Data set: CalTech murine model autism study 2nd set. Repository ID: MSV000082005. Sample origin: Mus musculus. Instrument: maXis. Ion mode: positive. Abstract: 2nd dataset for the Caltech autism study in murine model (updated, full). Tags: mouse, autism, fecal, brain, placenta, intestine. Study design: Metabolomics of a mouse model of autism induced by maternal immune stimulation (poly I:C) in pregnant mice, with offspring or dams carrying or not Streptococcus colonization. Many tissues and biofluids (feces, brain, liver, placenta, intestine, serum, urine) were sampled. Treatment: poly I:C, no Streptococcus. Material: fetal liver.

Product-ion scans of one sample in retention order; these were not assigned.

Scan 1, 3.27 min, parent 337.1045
84.079,8
120.065,8
129.099,19
201.039,8
254.135,10
255.072,9
285.030,9
333.195,10
333.653,9
337.105,100

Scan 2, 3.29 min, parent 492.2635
86.096,13
102.056,12
129.104,15
166.063,10
178.074,14
209.141,10
218.153,15
237.136,13
490.750,10
492.262,100

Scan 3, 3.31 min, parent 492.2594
129.099,72
201.108,51
237.137,100
256.072,52
261.190,57
385.029,48
431.201,54
444.805,69
456.246,55
487.417,48

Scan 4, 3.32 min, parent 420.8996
86.098,57
120.079,39
129.104,100
321.666,29
362.673,35
373.684,32
403.972,32
410.736,32
418.725,32
419.220,54

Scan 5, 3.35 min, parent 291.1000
85.028,19
86.094,24
130.059,20
130.084,31
132.015,29
139.020,26
221.052,20
242.049,27
285.118,23
291.104,100

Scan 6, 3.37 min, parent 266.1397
85.027,40
105.034,4
120.084,8
166.086,8
207.068,19
231.066,3
245.242,5
246.082,5
249.135,4
266.142,100

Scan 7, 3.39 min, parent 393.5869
84.084,5
97.029,6
136.062,100
137.065,12
198.107,6
216.078,5
243.095,12
330.058,6
341.123,8
348.068,36

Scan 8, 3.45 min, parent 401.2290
102.055,16
114.051,14
120.080,15
129.101,44
201.132,17
226.116,15
288.145,18
392.217,24
399.212,18
401.227,100

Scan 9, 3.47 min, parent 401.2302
84.080,17
102.056,15
114.057,18
120.084,14
129.103,17
136.060,13
335.694,13
366.211,12
372.022,18
401.234,100

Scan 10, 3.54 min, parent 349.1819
86.095,11
101.061,7
118.086,8
167.083,7
185.969,8
198.036,8
293.684,8
304.127,14
310.175,11
349.187,100

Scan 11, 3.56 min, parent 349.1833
108.045,12
128.069,10
176.993,13
202.129,10
242.078,11
247.963,10
254.955,12
278.158,11
286.195,19
349.182,100

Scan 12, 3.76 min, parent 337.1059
84.079,9
87.102,9
162.073,9
229.138,9
241.063,9
262.986,9
299.085,9
305.287,13
313.205,13
337.106,100

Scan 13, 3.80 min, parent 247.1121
88.035,8
101.041,7
139.120,9
144.083,42
144.104,15
177.032,7
224.998,8
230.082,29
243.017,7
247.114,100

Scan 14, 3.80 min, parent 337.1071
127.096,7
131.002,7
179.049,8
180.883,11
185.102,9
240.143,7
257.183,8
263.003,14
334.913,9
337.106,100

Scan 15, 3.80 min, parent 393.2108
84.046,11
165.086,12
197.127,11
204.932,13
227.113,11
273.123,13
318.161,12
339.837,13
391.126,14
393.213,100

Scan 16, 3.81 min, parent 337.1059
167.018,14
200.105,12
203.107,13
247.939,12
255.151,12
265.046,12
286.028,13
326.080,12
329.244,18
337.108,100

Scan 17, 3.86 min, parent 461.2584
86.097,22
115.086,15
120.079,21
225.170,21
301.318,14
339.209,14
420.174,18
421.840,16
438.087,16
461.253,100

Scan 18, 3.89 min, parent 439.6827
110.071,8
120.081,10
177.086,12
275.118,12
350.218,9
367.650,8
386.707,9
430.676,8
432.681,9
439.678,100

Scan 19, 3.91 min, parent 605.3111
120.078,10
141.104,9
145.051,11
229.158,9
424.112,9
539.882,9
585.322,10
597.801,14
602.267,10
605.310,100

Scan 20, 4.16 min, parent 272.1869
85.027,33
87.097,10
111.079,15
144.102,10
177.059,13
177.994,9
213.018,9
213.112,17
270.125,10
272.187,100

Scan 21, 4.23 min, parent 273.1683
85.027,8
86.097,7
99.043,7
149.108,7
179.048,6
196.095,9
221.034,8
225.102,6
271.152,8
273.167,100

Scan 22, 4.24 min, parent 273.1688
85.033,9
93.069,9
146.025,8
155.053,8
162.027,10
180.989,10
212.077,11
222.019,8
267.004,11
273.169,100

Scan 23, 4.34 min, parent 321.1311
127.008,8
138.061,8
143.031,8
171.048,8
189.030,9
229.021,10
242.104,9
283.051,8
285.966,10
321.135,100

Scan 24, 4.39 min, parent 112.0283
88.027,14
88.953,5
90.017,10
93.021,12
97.029,8
99.010,10
108.020,10
112.028,100

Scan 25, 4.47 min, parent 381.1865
105.049,9
120.080,100
166.059,26
187.152,8
207.122,11
236.125,16
256.992,8
323.144,12
379.399,8
381.187,60

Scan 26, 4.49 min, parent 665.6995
110.069,19
129.104,32
143.114,17
209.140,26
217.079,21
220.112,18
237.133,17
251.151,18
350.223,25
665.694,100

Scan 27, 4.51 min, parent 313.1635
100.993,13
119.126,13
149.060,66
175.017,14
189.866,20
209.038,13
221.033,24
245.034,13
285.284,20
313.163,100

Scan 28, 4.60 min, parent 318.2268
85.028,45
106.035,13
139.112,15
145.048,24
149.057,23
162.021,13
240.123,13
271.006,13
273.082,15
318.222,100

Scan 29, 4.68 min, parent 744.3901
86.096,22
104.051,12
136.074,13
169.105,13
199.106,20
227.100,17
298.139,43
300.189,23
710.434,12
744.387,100

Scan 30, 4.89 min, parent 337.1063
149.016,10
169.014,9
188.009,8
196.118,7
212.006,8
280.937,8
310.024,13
318.104,9
335.168,7
337.108,100

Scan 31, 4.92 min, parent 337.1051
187.987,9
192.993,12
210.160,8
212.069,8
219.088,10
243.107,9
284.081,8
288.236,8
292.915,7
337.105,100

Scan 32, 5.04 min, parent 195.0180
101.959,50
107.089,63
133.060,97
134.079,59
135.037,72
167.107,100
169.027,44
178.120,63
195.015,66

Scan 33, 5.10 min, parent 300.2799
129.070,10
175.039,30
232.114,18
235.151,11
243.093,13
257.238,22
263.741,13
264.117,14
283.960,10
300.277,100

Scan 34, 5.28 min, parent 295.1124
95.092,10
134.097,42
135.110,10
145.086,10
146.100,9
149.010,9
192.081,10
192.102,19
293.172,9
295.112,100

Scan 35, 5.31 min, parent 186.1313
95.021,16
113.009,17
116.970,16
129.091,14
138.087,8
140.967,8
145.105,17
163.117,100
181.125,45
186.129,67

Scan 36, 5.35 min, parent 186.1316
75.024,18
89.044,13
127.091,13
145.110,14
147.002,18
163.055,16
163.115,100
166.981,14
181.128,33
186.129,57

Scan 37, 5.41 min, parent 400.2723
153.140,12
179.130,7
196.105,6
261.030,10
329.010,7
353.953,7
369.442,9
371.025,7
398.248,11
400.267,100

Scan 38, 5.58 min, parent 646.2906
500.217,9
501.216,3
518.223,5
536.241,10
554.246,100
555.253,23
556.252,8
572.257,7
573.252,4
646.296,7

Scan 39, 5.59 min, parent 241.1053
99.079,6
108.009,7
126.021,23
132.098,10
137.134,14
185.022,10
196.134,7
205.192,8
224.115,10
241.106,100

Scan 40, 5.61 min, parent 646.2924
500.218,8
518.219,7
519.235,3
536.234,10
537.238,4
554.246,100
555.253,29
556.251,15
572.254,8
646.288,4

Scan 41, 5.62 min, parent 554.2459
500.218,9
501.226,5
502.220,2
518.223,9
519.228,4
520.269,2
536.232,14
537.240,3
538.281,2
554.246,100

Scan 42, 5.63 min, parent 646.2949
500.212,6
518.223,9
536.234,12
537.245,6
540.251,3
554.246,100
555.250,28
556.246,8
572.255,8
646.303,3

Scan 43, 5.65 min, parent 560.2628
337.253,9
506.237,7
524.232,8
525.248,10
525.904,9
542.247,16
554.245,10
557.251,30
558.239,19
560.265,100

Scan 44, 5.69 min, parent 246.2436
107.045,8
115.058,11
123.077,6
130.086,8
165.019,7
188.970,8
206.998,9
219.120,8
229.103,11
246.245,100

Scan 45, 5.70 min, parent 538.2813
148.005,50
160.985,19
287.134,18
387.002,20
413.270,29
414.263,18
484.257,36
502.270,33
535.609,23
538.274,100

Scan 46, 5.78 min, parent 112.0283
84.013,6
87.006,8
92.006,7
93.020,21
100.033,7
100.990,3
101.009,5
112.028,100

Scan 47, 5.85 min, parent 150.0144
89.057,10
93.022,30
110.978,20
117.046,17
124.889,27
128.026,17
130.147,19
131.002,16
131.997,13
150.013,100

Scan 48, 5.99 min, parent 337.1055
131.003,4
186.997,5
189.163,4
210.898,5
234.962,4
257.987,5
283.058,5
289.185,4
317.669,5
337.107,100

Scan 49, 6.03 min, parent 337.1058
130.930,4
131.002,5
169.023,4
246.230,6
261.229,5
268.999,4
285.149,4
292.183,5
335.180,13
337.110,100

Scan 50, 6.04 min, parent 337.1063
131.006,9
149.016,7
223.058,7
257.977,7
276.975,9
280.010,10
289.853,8
299.123,8
319.154,10
337.106,100

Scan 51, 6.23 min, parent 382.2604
85.031,8
137.130,8
149.026,12
173.067,9
224.942,7
232.121,37
250.205,8
271.019,8
323.191,8
382.263,100

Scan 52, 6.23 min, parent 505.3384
121.108,11
155.007,9
157.931,9
162.058,10
305.945,9
367.005,9
391.060,9
429.979,9
466.285,11
505.335,100

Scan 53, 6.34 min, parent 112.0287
88.022,7
93.020,8
98.008,6
99.022,18
101.878,7
106.017,9
109.038,7
112.029,100

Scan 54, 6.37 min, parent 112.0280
84.016,6
93.021,23
99.019,4
102.027,9
112.028,100

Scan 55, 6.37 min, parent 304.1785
81.074,8
113.060,100
129.016,11
139.002,10
185.077,13
200.147,15
231.097,9
248.012,11
259.154,9
284.258,9

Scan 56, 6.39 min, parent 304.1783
113.060,100
129.017,30
139.003,17
143.071,13
157.014,21
185.081,61
201.153,16
213.077,12
231.088,16
271.171,12

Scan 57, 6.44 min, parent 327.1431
80.947,32
187.050,57
193.073,32
222.134,36
227.008,36
234.987,35
238.114,32
249.018,37
298.133,100
327.147,62

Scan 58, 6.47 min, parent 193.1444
82.065,26
83.072,100
84.079,24
96.084,11
112.026,58
128.987,15
136.036,12
154.950,20
157.075,25
166.986,14

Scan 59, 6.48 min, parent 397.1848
123.121,17
127.074,14
154.971,17
183.117,13
265.022,13
288.044,15
292.985,14
338.980,14
359.978,13
397.185,100

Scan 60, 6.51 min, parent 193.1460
83.072,100
84.079,24
93.019,20
112.028,68
121.034,43
131.002,21
135.040,45
157.074,22
164.985,24
166.082,20

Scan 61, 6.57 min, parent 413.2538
85.014,13
175.115,42
219.098,31
221.118,100
225.937,13
277.173,31
278.182,19
328.005,14
395.235,25
396.242,17

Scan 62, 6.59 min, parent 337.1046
157.105,15
169.016,11
233.141,12
244.997,11
261.025,13
268.001,11
313.034,11
322.052,11
335.226,18
337.105,100

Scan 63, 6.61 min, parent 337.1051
151.010,8
199.146,8
221.004,7
255.028,8
262.926,7
314.034,10
319.222,10
325.006,7
335.184,8
337.104,100

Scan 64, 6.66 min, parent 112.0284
90.929,7
90.947,12
93.021,12
97.014,13
97.026,13
99.020,17
100.945,9
112.028,100

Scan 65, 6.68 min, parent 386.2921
85.065,9
145.083,9
203.006,8
207.178,10
215.093,8
229.112,17
242.164,10
293.087,10
302.994,20
386.288,100

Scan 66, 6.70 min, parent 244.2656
88.966,9
141.026,8
164.985,12
178.086,17
184.986,14
189.049,10
195.077,8
202.996,8
220.954,10
244.267,100

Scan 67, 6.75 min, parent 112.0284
84.013,21
88.002,9
88.953,10
90.008,11
93.019,54
97.023,10
99.020,19
106.021,16
108.024,10
112.030,100

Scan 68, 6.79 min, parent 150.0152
88.076,33
121.021,24
128.018,33
129.016,30
132.002,27
132.104,23
147.030,47
150.017,100

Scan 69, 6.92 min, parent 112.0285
79.019,10
93.019,30
99.531,8
112.028,100

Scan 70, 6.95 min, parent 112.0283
75.044,4
84.017,8
88.003,7
93.019,24
99.019,17
100.014,6
108.957,6
112.029,100

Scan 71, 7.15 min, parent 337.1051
97.060,8
149.010,8
252.079,8
256.997,8
263.157,9
277.015,8
289.054,8
299.152,8
335.221,8
337.109,100

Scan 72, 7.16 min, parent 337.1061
83.073,10
227.011,9
243.006,9
245.194,11
262.040,10
266.996,10
270.008,12
313.911,10
335.223,18
337.105,100

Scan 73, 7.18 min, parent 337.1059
123.053,8
169.974,9
171.107,14
184.989,13
239.115,8
247.087,8
259.046,8
260.000,10
335.220,13
337.105,100

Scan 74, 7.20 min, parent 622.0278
306.282,14
396.315,8
408.310,4
426.323,13
476.000,5
540.008,13
558.018,6
606.386,15
620.412,4
622.031,100

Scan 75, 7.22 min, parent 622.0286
245.936,6
282.279,5
287.948,4
393.973,6
426.319,5
540.004,5
606.371,5
619.411,5
620.413,5
622.029,100

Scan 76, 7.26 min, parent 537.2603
119.086,71
120.088,14
123.056,100
135.081,28
136.085,6
281.139,4
282.140,6
295.112,6
415.212,74
416.215,31

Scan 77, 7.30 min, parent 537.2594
119.085,100
120.090,6
123.055,86
124.056,5
129.056,5
135.081,31
281.142,13
415.212,54
416.212,15
537.264,5

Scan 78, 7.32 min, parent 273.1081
119.086,26
135.082,45
139.036,29
148.042,48
206.071,100
215.088,26
227.080,23
236.094,35
245.095,35
273.107,70

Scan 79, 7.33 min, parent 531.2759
116.076,10
118.088,14
119.085,100
120.091,11
263.125,8
437.197,74
438.198,19
482.068,6
489.085,6
531.273,15

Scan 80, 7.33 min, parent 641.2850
119.086,18
145.883,12
257.083,11
300.107,15
367.163,21
434.184,100
434.691,41
437.194,41
438.195,13
617.435,16

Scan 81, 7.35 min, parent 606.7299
188.096,24
194.116,17
311.229,16
503.190,20
504.198,18
516.704,19
521.198,13
525.707,32
598.222,15
606.728,100

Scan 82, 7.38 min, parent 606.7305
287.223,20
337.915,20
367.191,25
503.185,26
516.699,30
525.711,77
526.205,25
597.728,21
598.216,43
606.736,100

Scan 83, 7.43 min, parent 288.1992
81.068,76
133.103,63
139.008,88
199.159,76
221.091,100
242.193,73
249.019,90
251.048,66
252.089,68
269.258,61

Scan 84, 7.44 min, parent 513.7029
86.059,12
118.912,8
136.932,10
172.943,8
432.681,14
497.197,27
498.194,9
499.207,11
505.212,14
513.707,100

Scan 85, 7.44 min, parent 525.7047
179.158,7
221.987,8
294.012,8
306.003,9
317.000,7
437.190,10
492.691,7
503.189,12
508.213,7
525.703,100

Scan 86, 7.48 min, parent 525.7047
133.100,12
309.164,12
325.163,13
350.162,17
375.065,12
435.677,17
444.681,19
503.186,22
516.697,28
525.704,100

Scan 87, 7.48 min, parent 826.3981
184.076,11
188.093,12
220.035,26
340.300,10
361.272,100
362.273,26
499.269,10
580.297,14
808.409,13
826.393,86

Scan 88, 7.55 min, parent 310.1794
97.104,10
135.123,12
138.056,10
167.018,10
193.980,12
227.083,10
263.111,12
278.062,9
279.148,11
310.179,100

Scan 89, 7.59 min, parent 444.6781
86.059,6
154.939,7
188.092,6
228.979,6
258.007,9
367.195,6
435.671,10
442.337,6
442.670,8
444.678,100

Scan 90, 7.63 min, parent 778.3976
184.075,6
188.093,7
220.038,15
286.071,5
313.274,100
314.276,17
466.127,7
532.301,11
760.383,7
778.399,55

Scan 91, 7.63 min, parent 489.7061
124.994,15
184.074,100
188.095,17
239.996,13
258.003,10
313.278,16
444.679,19
445.181,14
480.697,31
489.710,30

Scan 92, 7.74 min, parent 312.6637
88.075,49
106.088,100
141.038,26
246.986,20
258.040,25
266.896,23
267.141,30
276.148,57
296.277,20
312.667,55

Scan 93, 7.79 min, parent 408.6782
86.061,12
104.070,9
135.893,8
154.943,10
275.996,8
293.185,9
313.283,10
399.682,9
400.178,7
408.676,100

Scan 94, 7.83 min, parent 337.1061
146.997,7
149.085,6
154.946,6
167.021,6
174.939,6
224.138,6
263.002,7
289.008,6
289.142,9
337.105,100

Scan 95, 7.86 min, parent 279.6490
83.084,21
86.093,33
118.920,38
162.943,22
184.075,100
202.065,24
240.100,34
259.960,20
263.243,20
270.840,24

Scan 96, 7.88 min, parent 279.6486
86.096,28
119.003,25
124.995,55
131.004,32
133.063,27
149.020,26
181.024,31
184.072,50
240.101,100
250.122,43

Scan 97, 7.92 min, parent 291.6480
86.098,84
88.028,76
106.048,67
112.994,80
154.948,69
179.077,80
185.072,96
192.949,73
280.041,100
284.118,76

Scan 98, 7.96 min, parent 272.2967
112.993,4
118.926,3
133.009,3
154.944,10
156.000,3
156.032,3
196.112,5
228.977,7
254.286,8
272.297,100

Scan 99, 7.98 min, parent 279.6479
112.990,15
118.920,17
124.999,24
133.065,18
136.931,21
154.942,18
184.073,100
216.979,33
228.982,31
240.099,35

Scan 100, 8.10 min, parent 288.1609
88.076,30
176.949,17
180.960,20
184.069,49
216.990,19
240.096,100
255.129,20
268.145,27
277.163,42
286.319,29

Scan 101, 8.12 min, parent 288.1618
106.086,25
124.998,31
181.028,37
184.074,100
240.097,28
241.096,23
268.173,21
277.135,22
277.161,22
286.156,30

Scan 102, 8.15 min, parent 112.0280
90.947,7
93.020,39
97.011,31
107.013,12
112.029,100

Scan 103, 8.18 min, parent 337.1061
102.057,10
125.023,12
130.079,10
153.051,10
161.133,11
180.092,11
267.074,15
320.157,14
331.224,17
337.108,100

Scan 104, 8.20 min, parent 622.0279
184.079,4
229.924,4
245.937,3
246.920,3
283.022,3
351.959,3
455.980,4
540.005,11
584.136,3
622.029,100

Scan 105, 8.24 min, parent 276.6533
139.019,100
162.948,57
167.053,54
172.953,66
180.959,46
184.083,77
230.004,61
242.067,86
268.131,48
268.796,64

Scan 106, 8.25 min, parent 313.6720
85.101,16
167.046,10
180.959,13
184.071,17
228.976,12
240.102,12
277.156,52
286.161,14
296.299,10
313.671,100

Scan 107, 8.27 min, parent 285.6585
130.997,25
139.005,24
148.118,31
180.956,31
184.074,100
193.853,24
228.976,28
240.099,25
250.099,23
277.157,36

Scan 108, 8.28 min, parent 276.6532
82.983,38
95.082,38
104.106,51
180.961,42
184.075,100
198.968,58
203.100,41
254.979,36
267.772,37
274.282,58

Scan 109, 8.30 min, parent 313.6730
112.991,16
184.072,25
239.048,11
240.098,16
244.022,11
277.116,11
277.151,25
278.153,11
286.162,25
313.673,100

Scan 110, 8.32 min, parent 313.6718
104.105,14
130.997,11
149.058,19
158.043,11
167.049,12
180.959,20
184.077,19
198.970,13
255.002,10
313.673,100

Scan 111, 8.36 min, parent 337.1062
123.117,13
151.011,14
156.084,15
167.043,14
170.050,15
235.991,15
251.163,14
292.679,21
293.330,14
337.105,100

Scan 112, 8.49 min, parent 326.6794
104.107,35
118.917,15
136.931,25
184.079,16
228.984,44
281.157,27
290.162,100
310.179,16
315.232,16
326.678,35

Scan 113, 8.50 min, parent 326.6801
104.106,21
149.014,18
157.103,12
184.074,42
281.157,15
290.162,100
292.162,17
301.163,12
314.070,12
326.681,76

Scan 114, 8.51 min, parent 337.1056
124.998,12
157.027,9
184.072,12
195.018,12
202.008,10
290.120,13
291.152,14
313.032,11
327.125,11
337.106,100

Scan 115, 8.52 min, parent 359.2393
83.086,8
116.014,17
198.222,21
256.210,34
290.159,8
340.141,12
341.247,10
342.207,12
342.243,10
359.235,100

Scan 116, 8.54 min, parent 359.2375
111.123,13
130.055,14
198.137,11
198.223,41
199.227,12
256.209,26
341.395,12
342.247,21
357.225,11
359.234,100

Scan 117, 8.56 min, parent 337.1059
133.102,9
137.060,8
181.158,9
195.124,8
290.169,8
292.123,8
301.105,10
315.045,8
335.206,8
337.108,100

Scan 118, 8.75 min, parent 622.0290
184.071,3
245.942,3
283.024,4
301.139,3
393.972,3
477.992,6
540.002,12
558.008,3
619.369,6
622.027,100
